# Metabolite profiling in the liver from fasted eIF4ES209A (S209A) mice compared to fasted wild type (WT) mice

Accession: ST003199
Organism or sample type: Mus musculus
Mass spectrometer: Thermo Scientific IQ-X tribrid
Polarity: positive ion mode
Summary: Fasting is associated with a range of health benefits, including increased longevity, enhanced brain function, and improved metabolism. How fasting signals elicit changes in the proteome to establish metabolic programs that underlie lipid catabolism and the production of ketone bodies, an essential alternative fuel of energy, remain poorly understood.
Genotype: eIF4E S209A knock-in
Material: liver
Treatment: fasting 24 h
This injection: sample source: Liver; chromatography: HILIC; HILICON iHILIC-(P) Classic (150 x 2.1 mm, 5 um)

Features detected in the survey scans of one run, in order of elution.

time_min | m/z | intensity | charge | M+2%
7.09 | 689.089 | 9.5e4 | 2 | -
7.09 | 348.071 | 9.5e4 | - | -
7.09 | 72.533 | 8.4e4 | - | -
7.09 | 72.534 | 7.4e4 | - | -
7.09 | 773.077 | 7.3e4 | - | -
7.09 | 523.048 | 7.2e4 | - | -
7.09 | 915.208 | 7.0e4 | - | -
7.09 | 163.978 | 5.0e4 | - | -
7.09 | 415.150 | 4.7e4 | - | -
7.09 | 830.629 | 4.5e4 | - | -
7.09 | 751.599 | 4.0e4 | - | -
7.09 | 105.954 | 4.0e4 | - | -
7.09 | 108.995 | 3.9e4 | - | -
7.09 | 242.114 | 3.9e4 | - | -
7.09 | 159.113 | 2.7e4 | - | -
7.09 | 775.074 | 2.7e4 | - | -
7.09 | 428.038 | 2.6e4 | - | -
7.09 | 680.146 | 2.5e4 | - | -
7.12 | 227.103 | 1.6e5 | - | -
7.12 | 265.085 | 3.5e4 | - | -
7.12 | 220.064 | 3.2e4 | - | -
7.12 | 785.182 | 2.8e4 | - | -
7.14 | 127.019 | 2.8e5 | - | -
7.14 | 380.113 | 2.7e5 | 1 | -
7.14 | 210.089 | 1.6e5 | - | -
7.14 | 501.223 | 1.5e5 | 1 | -
7.14 | 139.110 | 5.1e4 | - | -
7.14 | 170.081 | 4.3e4 | - | -
7.14 | 284.126 | 4.3e4 | - | -
7.14 | 245.150 | 4.3e4 | - | -
7.14 | 188.092 | 2.8e4 | - | -
7.14 | 345.097 | 2.7e4 | - | -
7.17 | 277.140 | 2.2e5 | - | -
7.17 | 361.209 | 1.0e5 | - | -
7.17 | 76.538 | 8.7e4 | - | -
7.17 | 76.539 | 8.3e4 | - | -
7.17 | 340.198 | 4.3e4 | - | -
7.17 | 275.135 | 3.8e4 | - | -
7.17 | 192.137 | 3.5e4 | - | -
7.19 | 663.119 | 4.2e4 | - | -
7.19 | 256.093 | 3.3e4 | - | -
7.19 | 200.103 | 3.0e4 | - | -
7.19 | 788.134 | 2.5e4 | - | -
7.19 | 240.108 | 2.5e4 | - | -
7.22 | 320.091 | 2.9e5 | 1 | -
7.22 | 266.124 | 2.1e5 | - | -
7.22 | 260.161 | 1.9e5 | - | -
7.22 | 214.119 | 1.3e5 | - | -
7.22 | 158.154 | 1.1e5 | - | -
7.22 | 175.071 | 9.5e4 | - | -
7.22 | 146.118 | 7.9e4 | - | -
7.22 | 413.090 | 7.9e4 | - | -
7.22 | 173.092 | 6.7e4 | - | -
7.22 | 366.133 | 4.1e4 | - | -
7.22 | 198.043 | 3.7e4 | - | -
7.22 | 196.064 | 3.4e4 | - | -
7.22 | 174.076 | 2.9e4 | - | -
7.24 | 274.188 | 2.6e5 | - | -
7.24 | 189.123 | 1.3e5 | - | -
7.24 | 365.113 | 1.2e5 | - | -
7.24 | 87.544 | 1.2e5 | - | -
7.24 | 146.081 | 1.0e5 | - | -
7.24 | 260.172 | 8.4e4 | - | -
7.24 | 77.282 | 7.7e4 | - | -
7.24 | 206.102 | 7.2e4 | - | -
7.24 | 221.092 | 6.7e4 | - | -
7.24 | 225.087 | 6.7e4 | - | -
7.24 | 189.076 | 6.1e4 | - | -
7.24 | 304.151 | 5.7e4 | - | -
7.24 | 246.181 | 5.6e4 | - | -
7.24 | 208.073 | 5.4e4 | - | -
7.24 | 261.108 | 3.5e4 | - | -
7.24 | 289.187 | 2.8e4 | - | -
7.24 | 186.076 | 2.8e4 | - | -
7.24 | 333.169 | 2.5e4 | - | -
7.24 | 150.058 | 2.4e4 | - | -
7.27 | 226.180 | 3.2e5 | 1 | -
7.27 | 308.091 | 3.1e5 | - | -
7.27 | 231.069 | 2.9e5 | - | -
7.27 | 350.201 | 1.8e5 | - | -
7.27 | 350.207 | 1.8e5 | - | -
7.27 | 87.546 | 1.2e5 | - | -
7.27 | 307.114 | 1.2e5 | - | -
7.27 | 125.071 | 1.1e5 | - | -
7.27 | 77.283 | 9.4e4 | - | -
7.27 | 222.097 | 8.8e4 | - | -
7.27 | 114.055 | 8.0e4 | - | -
7.27 | 263.106 | 6.5e4 | - | -
7.27 | 425.240 | 5.2e4 | - | -
7.27 | 145.050 | 5.0e4 | - | -
7.27 | 125.090 | 4.4e4 | - | -
7.27 | 364.118 | 4.4e4 | - | -
7.27 | 181.090 | 4.1e4 | - | -
7.27 | 263.124 | 3.8e4 | - | -
7.27 | 171.065 | 3.8e4 | - | -
7.27 | 164.092 | 3.2e4 | - | -
7.27 | 256.082 | 2.7e4 | - | -
7.27 | 329.146 | 2.5e4 | - | -
7.29 | 234.077 | 2.2e5 | - | -
7.29 | 298.097 | 2.1e5 | - | -
